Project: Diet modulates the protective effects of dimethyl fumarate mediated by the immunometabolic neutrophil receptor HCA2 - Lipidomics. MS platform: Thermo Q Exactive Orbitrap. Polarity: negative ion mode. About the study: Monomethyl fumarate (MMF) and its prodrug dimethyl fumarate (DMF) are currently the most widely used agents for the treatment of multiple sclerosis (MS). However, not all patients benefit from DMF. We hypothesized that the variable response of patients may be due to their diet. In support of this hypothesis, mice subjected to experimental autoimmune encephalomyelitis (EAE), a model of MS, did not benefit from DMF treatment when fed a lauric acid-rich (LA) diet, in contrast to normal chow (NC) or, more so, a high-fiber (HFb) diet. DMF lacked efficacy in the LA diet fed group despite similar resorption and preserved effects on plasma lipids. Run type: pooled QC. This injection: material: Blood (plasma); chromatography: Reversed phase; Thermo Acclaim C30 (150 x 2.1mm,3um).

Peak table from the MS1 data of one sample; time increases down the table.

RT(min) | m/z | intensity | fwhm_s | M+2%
21.45 | 1486.163 | 3.5e5 | 14 | 57
21.45 | 960.897 | 2.0e5 | 11 | 24
21.45 | 1554.150 | 5.9e4 | 11 | 53
21.45 | 617.624 | 5.8e4 | 8 | -
21.67 | 1126.956 | 6.4e4 | 22 | 8
21.67 | 677.682 | 4.9e4 | 65 | 16
21.72 | 1554.228 | 2.1e5 | 14 | 61
21.72 | 325.185 | 1.8e5 | 363 | -
21.72 | 311.169 | 1.2e5 | 265 | -
21.76 | 588.899 | 9.1e5 | 11 | 4
21.76 | 520.911 | 7.3e5 | 14 | 3
21.76 | 656.887 | 5.4e5 | 11 | -
21.76 | 724.874 | 4.0e5 | 11 | -
21.76 | 602.915 | 4.0e5 | 11 | 4
21.76 | 534.927 | 3.1e5 | 11 | -
21.76 | 670.903 | 2.5e5 | 11 | -
21.76 | 578.870 | 2.5e5 | 11 | -
21.76 | 792.862 | 2.3e5 | 11 | -
21.76 | 738.890 | 2.0e5 | 11 | -
21.76 | 646.858 | 2.0e5 | 11 | -
21.76 | 510.882 | 1.8e5 | 11 | -
21.76 | 714.846 | 1.7e5 | 11 | -
21.76 | 806.878 | 1.3e5 | 11 | -
21.76 | 860.850 | 1.3e5 | 11 | -
21.76 | 384.936 | 1.0e5 | 11 | -
21.76 | 378.154 | 9.9e4 | 14 | 8
21.76 | 565.127 | 9.7e4 | 11 | -
21.76 | 928.837 | 9.6e4 | 11 | -
21.76 | 782.833 | 9.4e4 | 11 | -
21.76 | 874.866 | 9.2e4 | 11 | -
21.76 | 592.886 | 9.2e4 | 11 | -
21.76 | 316.948 | 8.9e4 | 14 | -
21.76 | 660.874 | 8.8e4 | 11 | -
21.76 | 580.867 | 8.8e4 | 11 | -
21.76 | 497.139 | 8.6e4 | 14 | -
21.76 | 429.151 | 8.1e4 | 14 | -
21.76 | 616.930 | 7.7e4 | 11 | -
21.76 | 942.853 | 7.6e4 | 11 | -
21.76 | 728.861 | 7.5e4 | 14 | -
21.76 | 633.115 | 7.3e4 | 11 | -
21.76 | 701.102 | 7.2e4 | 11 | -
21.76 | 648.856 | 7.0e4 | 11 | -
21.76 | 850.821 | 6.9e4 | 11 | -
21.76 | 524.898 | 6.7e4 | 11 | -
21.76 | 632.925 | 6.3e4 | 11 | -
21.76 | 796.849 | 6.1e4 | 17 | -
21.76 | 996.825 | 6.0e4 | 11 | -
21.76 | 684.918 | 5.9e4 | 11 | -
21.76 | 564.938 | 5.8e4 | 11 | -
21.76 | 698.875 | 5.4e4 | 11 | -
21.76 | 512.879 | 5.2e4 | 11 | -
21.76 | 716.844 | 5.0e4 | 17 | -
21.76 | 548.943 | 5.0e4 | 14 | -
21.76 | 752.905 | 4.7e4 | 17 | -
21.76 | 864.837 | 4.2e4 | 11 | -
21.76 | 1010.841 | 4.1e4 | 11 | -
21.76 | 1622.216 | 4.1e4 | 14 | 64
21.76 | 820.894 | 3.9e4 | 17 | -
21.76 | 766.862 | 3.9e4 | 11 | -
21.76 | 496.950 | 3.8e4 | 11 | -
21.76 | 918.809 | 3.8e4 | 11 | -
21.76 | 442.895 | 3.6e4 | 11 | -
21.76 | 351.135 | 3.6e4 | 14 | -
21.76 | 986.795 | 3.5e4 | 17 | -
21.76 | 784.831 | 3.4e4 | 17 | -
21.76 | 393.172 | 3.4e4 | 14 | -
22.00 | 705.714 | 3.5e4 | 74 | -
22.05 | 315.042 | 8.5e4 | 61 | -
22.05 | 378.154 | 6.8e4 | 34 | -
22.05 | 326.188 | 3.8e4 | 280 | -
22.09 | 578.871 | 3.2e5 | 192 | 27
22.09 | 537.902 | 1.3e5 | 235 | -
22.09 | 592.887 | 1.1e5 | 121 | -
22.09 | 565.127 | 9.4e4 | 247 | -
22.09 | 497.140 | 9.4e4 | 104 | -
22.09 | 630.888 | 8.6e4 | 97 | -
22.09 | 701.103 | 8.5e4 | 252 | -
22.09 | 633.115 | 7.9e4 | 270 | -
22.09 | 564.938 | 7.5e4 | 116 | -
22.09 | 429.152 | 6.6e4 | 184 | -
22.09 | 311.202 | 5.3e4 | 114 | -
22.09 | 496.951 | 4.4e4 | 36 | -
22.09 | 562.899 | 4.1e4 | 81 | -
22.09 | 398.952 | 3.6e4 | 104 | -
22.09 | 379.157 | 3.5e4 | 42 | -
22.09 | 351.135 | 3.4e4 | 20 | -
22.14 | 646.859 | 2.8e5 | 203 | -
22.14 | 510.883 | 2.0e5 | 172 | 36
22.14 | 660.874 | 1.3e5 | 202 | -
22.14 | 605.890 | 1.2e5 | 278 | -
22.14 | 632.926 | 8.5e4 | 126 | -
22.14 | 766.863 | 7.6e4 | 69 | -
22.14 | 700.914 | 6.8e4 | 189 | -
22.14 | 877.840 | 6.4e4 | 328 | -
22.14 | 768.902 | 5.9e4 | 73 | -
22.14 | 739.896 | 5.4e4 | 364 | -
22.14 | 973.054 | 5.2e4 | 211 | -
22.14 | 636.831 | 5.0e4 | 34 | -
22.14 | 712.892 | 4.4e4 | 73 | -
22.14 | 714.929 | 4.3e4 | 298 | -
22.14 | 663.850 | 3.9e4 | 70 | -
22.14 | 551.918 | 3.9e4 | 63 | -
22.19 | 918.892 | 5.3e4 | 45 | -
22.19 | 772.807 | 5.1e4 | 35 | -
22.19 | 946.840 | 4.4e4 | 64 | -
22.19 | 959.848 | 4.0e4 | 94 | -
22.24 | 904.879 | 5.0e4 | 43 | -
22.24 | 823.871 | 4.7e4 | 49 | -
22.24 | 908.782 | 4.0e4 | 37 | -
22.24 | 840.875 | 3.6e4 | 119 | -
22.24 | 1002.813 | 3.4e4 | 75 | -
22.29 | 782.834 | 2.5e5 | 237 | 31
22.29 | 850.822 | 1.8e5 | 189 | 34
22.29 | 648.856 | 1.0e5 | 226 | -
22.29 | 1000.813 | 9.8e4 | 94 | -
22.29 | 684.918 | 9.1e4 | 470 | -
22.29 | 698.875 | 8.1e4 | 119 | -
22.29 | 837.078 | 8.1e4 | 238 | -
22.29 | 834.851 | 6.8e4 | 49 | -
22.29 | 459.328 | 6.5e4 | 452 | -
22.29 | 905.066 | 5.9e4 | 324 | -
22.29 | 875.873 | 5.7e4 | 62 | -
22.29 | 850.904 | 5.6e4 | 201 | -
22.29 | 902.840 | 5.5e4 | 43 | -
22.29 | 704.819 | 5.5e4 | 40 | -
22.29 | 780.879 | 5.4e4 | 59 | -
22.29 | 687.893 | 5.4e4 | 229 | -
22.29 | 442.895 | 5.1e4 | 85 | -
22.29 | 568.842 | 4.9e4 | 29 | -
22.29 | 840.794 | 4.7e4 | 28 | -
22.29 | 1013.817 | 4.7e4 | 244 | -
22.29 | 726.879 | 4.4e4 | 243 | -
22.29 | 986.880 | 4.1e4 | 32 | -
22.29 | 878.851 | 4.1e4 | 31 | -
22.29 | 908.863 | 3.9e4 | 234 | -
22.29 | 1041.043 | 3.9e4 | 47 | -
22.29 | 731.837 | 3.7e4 | 51 | -
22.29 | 799.824 | 3.6e4 | 35 | -
22.29 | 976.768 | 3.6e4 | 55 | -
22.29 | 647.861 | 3.4e4 | 33 | -
22.29 | 469.914 | 3.4e4 | 73 | -
22.34 | 714.846 | 2.8e5 | 191 | 33
22.34 | 918.810 | 1.7e5 | 94 | 36
22.34 | 796.850 | 1.3e5 | 124 | 36
22.34 | 728.862 | 1.3e5 | 195 | 30
22.34 | 986.797 | 1.2e5 | 95 | -
22.34 | 864.838 | 1.1e5 | 193 | 45
22.34 | 741.866 | 1.1e5 | 228 | -
22.34 | 673.878 | 1.1e5 | 298 | -
22.34 | 932.826 | 1.0e5 | 222 | 40
22.34 | 793.869 | 8.9e4 | 287 | -
22.34 | 1054.783 | 8.4e4 | 198 | 47
22.34 | 809.854 | 8.1e4 | 94 | -
22.34 | 769.090 | 7.6e4 | 297 | -
22.34 | 861.857 | 7.4e4 | 244 | -
22.34 | 1068.798 | 7.1e4 | 193 | -
22.34 | 1122.770 | 6.2e4 | 106 | -
22.34 | 524.899 | 5.9e4 | 141 | -
22.34 | 929.845 | 5.8e4 | 252 | -
22.34 | 945.828 | 5.7e4 | 349 | -
22.34 | 1136.787 | 5.5e4 | 237 | -
22.34 | 826.858 | 5.4e4 | 209 | -
22.34 | 755.882 | 5.2e4 | 64 | -
22.34 | 807.884 | 5.2e4 | 269 | -
22.34 | 619.905 | 5.0e4 | 245 | -
22.34 | 848.868 | 4.9e4 | 58 | -
22.34 | 988.792 | 4.7e4 | 42 | -
22.34 | 891.859 | 4.7e4 | 67 | -
22.34 | 646.942 | 4.5e4 | 119 | -
22.34 | 690.883 | 4.3e4 | 211 | -
22.34 | 1038.817 | 4.0e4 | 26 | -
22.34 | 662.872 | 3.9e4 | 47 | -
22.34 | 984.844 | 3.8e4 | 26 | -
22.34 | 916.856 | 3.7e4 | 43 | -
22.34 | 760.865 | 3.4e4 | 37 | -
22.34 | 851.094 | 3.4e4 | 196 | -
22.34 | 1027.838 | 3.3e4 | 61 | -
22.38 | 836.890 | 5.7e4 | 31 | -
22.38 | 894.848 | 5.2e4 | 42 | -
22.38 | 943.861 | 5.0e4 | 44 | -
22.38 | 782.916 | 5.0e4 | 259 | -
22.38 | 972.868 | 4.2e4 | 40 | -
22.38 | 976.851 | 4.2e4 | 223 | -
22.38 | 970.828 | 4.2e4 | 82 | -
22.38 | 1052.833 | 4.0e4 | 26 | -
22.56 | 844.587 | 4.0e4 | 39 | -
22.86 | 872.619 | 4.6e4 | 32 | -
22.86 | 1333.147 | 3.9e4 | 45 | -
23.03 | 1155.933 | 3.6e4 | 155 | -
23.03 | 1239.027 | 3.6e4 | 45 | -
23.59 | 1192.990 | 5.7e4 | 149 | -
23.59 | 1154.932 | 4.5e4 | 113 | -
23.59 | 1277.084 | 4.1e4 | 84 | -
23.62 | 1164.959 | 5.9e4 | 203 | -
23.62 | 1182.962 | 3.8e4 | 118 | -
23.62 | 1408.216 | 3.3e4 | 15 | -
23.65 | 1221.019 | 5.3e4 | 195 | -
23.65 | 1136.926 | 5.0e4 | 258 | -
23.65 | 1249.050 | 4.4e4 | 161 | -
23.65 | 1126.897 | 4.1e4 | 191 | -
23.65 | 1210.995 | 4.0e4 | 87 | -
23.67 | 1305.116 | 3.6e4 | 107 | -
23.96 | 1222.022 | 4.2e4 | 211 | -
23.99 | 1362.180 | 3.5e4 | 49 | -
24.13 | 1204.775 | 4.5e4 | 131 | -
24.22 | 930.835 | 4.0e4 | 165 | -
24.22 | 1278.086 | 3.9e4 | 109 | -
24.24 | 867.858 | 3.9e4 | 100 | -
24.27 | 560.904 | 3.6e4 | 406 | -
24.27 | 1258.745 | 3.6e4 | 328 | -
24.32 | 671.907 | 5.5e4 | 287 | -
24.39 | 758.870 | 6.2e4 | 191 | -
24.46 | 862.849 | 4.4e4 | 152 | -
24.46 | 1183.964 | 3.8e4 | 133 | -
24.46 | 1109.898 | 3.5e4 | 127 | -
24.60 | 731.884 | 4.1e4 | 285 | -
24.62 | 969.840 | 4.0e4 | 170 | -
24.72 | 1044.837 | 3.3e4 | 44 | -
24.75 | 1030.822 | 3.8e4 | 187 | -
24.77 | 962.834 | 4.5e4 | 164 | -
24.79 | 1037.827 | 3.9e4 | 34 | -
24.86 | 998.822 | 3.4e4 | 99 | -
24.95 | 1272.761 | 3.5e4 | 341 | -
25.00 | 923.825 | 3.9e4 | 13 | -
25.00 | 1003.833 | 3.7e4 | 27 | -
25.03 | 765.877 | 4.9e4 | 242 | -
25.03 | 833.865 | 4.3e4 | 151 | -
25.11 | 1052.831 | 3.3e4 | 101 | -
25.20 | 901.852 | 3.7e4 | 109 | -
25.25 | 762.490 | 3.4e4 | 36 | -
25.27 | 794.864 | 4.4e4 | 298 | -
25.32 | 1190.757 | 4.7e4 | 266 | -
25.41 | 1082.811 | 4.2e4 | 37 | -
25.62 | 935.846 | 4.2e4 | 126 | -
25.65 | 997.832 | 4.9e4 | 92 | -
25.81 | 799.871 | 4.3e4 | 209 | -
26.57 | 1149.790 | 3.5e4 | 175 | -
26.86 | 1404.749 | 4.3e4 | 88 | -
26.97 | 998.821 | 3.6e4 | 23 | -
27.02 | 634.889 | 4.8e4 | 13 | -
27.15 | 1081.804 | 4.4e4 | 405 | -
27.20 | 1486.752 | 3.7e4 | 86 | -
27.25 | 1011.845 | 3.8e4 | 59 | -
27.25 | 1277.081 | 3.3e4 | 37 | -
27.49 | 1065.815 | 4.2e4 | 311 | -
27.94 | 697.888 | 4.2e4 | 29 | -
28.18 | 770.864 | 3.5e4 | 90 | -
28.25 | 1066.809 | 3.7e4 | 22 | -
28.32 | 1133.799 | 4.1e4 | 108 | -
28.37 | 901.852 | 3.9e4 | 22 | -
28.79 | 1003.832 | 3.4e4 | 50 | -
28.95 | 1079.827 | 3.5e4 | 23 | -
28.97 | 1065.811 | 4.0e4 | 220 | -
29.85 | 705.432 | 7.8e4 | 583 | -
29.85 | 844.585 | 3.6e4 | 74 | -
30.45 | 1201.784 | 3.4e4 | 194 | -
30.63 | 566.901 | 4.5e4 | 40 | -
30.63 | 702.877 | 4.2e4 | 64 | -
30.76 | 997.828 | 4.8e4 | 99 | -
31.17 | 678.395 | 8.7e4 | 540 | -
31.50 | 668.366 | 4.8e4 | 361 | -
31.52 | 1133.799 | 4.4e4 | 37 | -
31.52 | 722.431 | 3.6e4 | 463 | -
31.56 | 666.369 | 6.4e4 | 621 | -
31.68 | 929.818 | 3.5e4 | 78 | -
31.90 | 672.412 | 4.0e4 | 26 | -
32.31 | 1065.811 | 3.7e4 | 71 | -
32.51 | 784.573 | 3.5e4 | 256 | -
32.55 | 997.828 | 3.9e4 | 86 | -
32.58 | 694.400 | 5.3e4 | 494 | 81
32.58 | 756.505 | 3.6e4 | 86 | -
32.60 | 676.397 | 2.3e5 | 541 | -
32.60 | 714.458 | 1.7e5 | 600 | -
32.60 | 742.489 | 1.3e5 | 544 | -
32.60 | 687.429 | 1.2e5 | 540 | -
32.60 | 770.520 | 9.7e4 | 337 | -
32.60 | 700.478 | 8.1e4 | 510 | -
32.60 | 706.427 | 7.4e4 | 95 | -
32.60 | 733.463 | 5.8e4 | 151 | -
32.60 | 672.446 | 5.1e4 | 318 | -
32.60 | 854.615 | 4.5e4 | 22 | -
32.60 | 789.526 | 3.4e4 | 244 | -
32.62 | 760.491 | 8.4e4 | 510 | -
32.62 | 728.473 | 4.7e4 | 451 | -
32.79 | 1079.827 | 3.4e4 | 173 | -
32.86 | 929.819 | 4.0e4 | 103 | -
32.95 | 788.523 | 6.4e4 | 509 | -
33.08 | 771.523 | 4.8e4 | 471 | -
33.17 | 774.796 | 3.9e4 | 432 | -
33.33 | 734.458 | 4.8e4 | 383 | -
33.52 | 658.395 | 1.3e5 | 588 | -
33.52 | 643.852 | 8.1e4 | 580 | -
33.52 | 366.906 | 6.4e4 | 285 | -
33.52 | 670.732 | 4.4e4 | 17 | -
33.52 | 684.748 | 4.3e4 | 7 | -
33.54 | 793.841 | 5.0e4 | 45 | -
33.79 | 667.372 | 3.4e4 | 232 | -
34.01 | 715.461 | 7.7e4 | 590 | -
34.01 | 662.418 | 3.4e4 | 94 | -
34.12 | 997.829 | 4.5e4 | 8 | -
34.16 | 638.337 | 4.3e4 | 135 | -
34.27 | 1133.793 | 3.6e4 | 42 | -
34.30 | 725.852 | 5.9e4 | 266 | -
34.32 | 434.857 | 8.3e4 | 291 | -
34.32 | 690.449 | 5.4e4 | 231 | -
34.32 | 633.788 | 3.6e4 | 57 | -
34.34 | 761.494 | 4.6e4 | 20 | 29
34.49 | 700.442 | 5.5e4 | 232 | -
34.49 | 978.759 | 3.9e4 | 94 | -
34.51 | 826.584 | 5.1e4 | 183 | -
34.65 | 688.741 | 4.3e4 | 72 | -
34.84 | 638.821 | 5.1e4 | 480 | -
34.84 | 679.397 | 3.8e4 | 45 | -
34.87 | 732.460 | 1.2e5 | 627 | -
34.87 | 677.400 | 9.5e4 | 564 | -
34.87 | 728.510 | 5.5e4 | 385 | -
34.87 | 650.363 | 4.9e4 | 167 | -
34.89 | 842.784 | 3.9e4 | 261 | -
34.89 | 997.828 | 3.5e4 | 33 | -
34.98 | 910.772 | 4.6e4 | 169 | -
35.20 | 929.842 | 3.6e4 | 83 | -
35.24 | 997.828 | 3.5e4 | 52 | -
35.26 | 929.819 | 4.1e4 | 86 | -
35.28 | 686.426 | 2.4e5 | 588 | -
35.28 | 704.429 | 1.7e5 | 616 | -
35.28 | 648.366 | 1.4e5 | 540 | -
35.28 | 366.869 | 1.1e5 | 449 | -
35.28 | 657.867 | 6.0e4 | 479 | -
35.28 | 434.893 | 4.4e4 | 186 | -
35.28 | 701.446 | 3.8e4 | 13 | -
35.28 | 553.840 | 3.5e4 | 27 | -
35.38 | 711.840 | 7.6e4 | 538 | -
35.58 | 798.552 | 7.5e4 | 642 | -
35.58 | 659.398 | 6.8e4 | 303 | -
35.58 | 816.554 | 5.1e4 | 439 | -
35.58 | 706.809 | 4.7e4 | 423 | -
35.58 | 570.834 | 4.0e4 | 289 | -
35.58 | 718.481 | 3.9e4 | 80 | -
36.00 | 649.369 | 6.5e4 | 144 | -
36.00 | 701.481 | 4.5e4 | 385 | -
36.00 | 827.586 | 3.5e4 | 94 | -
36.02 | 352.854 | 1.5e5 | 341 | -
36.02 | 569.855 | 3.6e4 | 65 | -
36.05 | 502.845 | 4.4e4 | 391 | -
36.07 | 585.866 | 9.2e4 | 129 | -
36.07 | 624.805 | 5.7e4 | 354 | -
36.07 | 674.726 | 4.5e4 | 64 | -
36.07 | 589.880 | 4.5e4 | 565 | -
36.07 | 692.792 | 3.3e4 | 134 | -
36.12 | 438.099 | 8.8e4 | 598 | -
36.12 | 428.070 | 5.7e4 | 568 | -
36.18 | 483.797 | 4.6e4 | 157 | -
36.42 | 687.761 | 4.0e4 | 56 | -
36.49 | 756.541 | 4.6e4 | 125 | -
36.49 | 707.824 | 3.8e4 | 16 | -
36.49 | 688.430 | 3.4e4 | 124 | -
36.67 | 571.850 | 1.6e5 | 231 | -
36.67 | 420.841 | 1.1e5 | 439 | -
36.67 | 488.829 | 5.2e4 | 225 | -
36.67 | 521.892 | 4.0e4 | 492 | -
36.69 | 557.834 | 1.2e5 | 9 | -
36.69 | 551.784 | 7.6e4 | 9 | -
36.69 | 1092.845 | 6.2e4 | 11 | -
36.69 | 537.769 | 5.9e4 | 15 | -
36.69 | 847.815 | 5.7e4 | 547 | -
36.74 | 602.913 | 8.2e5 | 8 | -
36.74 | 996.823 | 8.1e5 | 8 | -
36.74 | 806.876 | 7.6e5 | 8 | -
36.74 | 670.901 | 7.4e5 | 8 | -
36.74 | 738.889 | 6.9e5 | 8 | -
36.74 | 874.864 | 6.5e5 | 8 | -
36.74 | 1064.810 | 6.5e5 | 8 | -
36.74 | 534.926 | 5.8e5 | 8 | -
36.74 | 942.851 | 5.6e5 | 8 | -
36.74 | 1132.797 | 5.4e5 | 8 | -
36.74 | 452.923 | 4.7e5 | 8 | -
36.74 | 1078.826 | 4.7e5 | 8 | -
36.74 | 1200.784 | 4.4e5 | 8 | -
36.74 | 1010.838 | 4.4e5 | 8 | -
36.74 | 1146.813 | 3.1e5 | 8 | -
36.74 | 1268.771 | 3.1e5 | 8 | -
36.74 | 1214.803 | 3.1e5 | 8 | -
36.74 | 1003.831 | 3.0e5 | 11 | -
36.74 | 1139.806 | 3.0e5 | 9 | -
36.74 | 962.828 | 2.7e5 | 8 | -
36.74 | 1071.818 | 2.7e5 | 11 | -
36.74 | 969.838 | 2.7e5 | 10 | -
36.74 | 1336.760 | 2.6e5 | 8 | -
36.74 | 935.843 | 2.5e5 | 10 | -
36.74 | 1037.825 | 2.4e5 | 10 | -
36.74 | 1282.787 | 2.3e5 | 8 | -
36.74 | 1098.803 | 2.2e5 | 11 | -
36.74 | 1404.745 | 2.2e5 | 10 | -
36.74 | 765.874 | 2.2e5 | 8 | -
36.74 | 758.866 | 2.1e5 | 8 | -
36.74 | 826.854 | 2.0e5 | 8 | -
36.74 | 1173.801 | 2.0e5 | 7 | -
36.74 | 1418.762 | 2.0e5 | 8 | -
36.74 | 1350.776 | 1.9e5 | 8 | -
36.74 | 384.935 | 1.9e5 | 10 | -
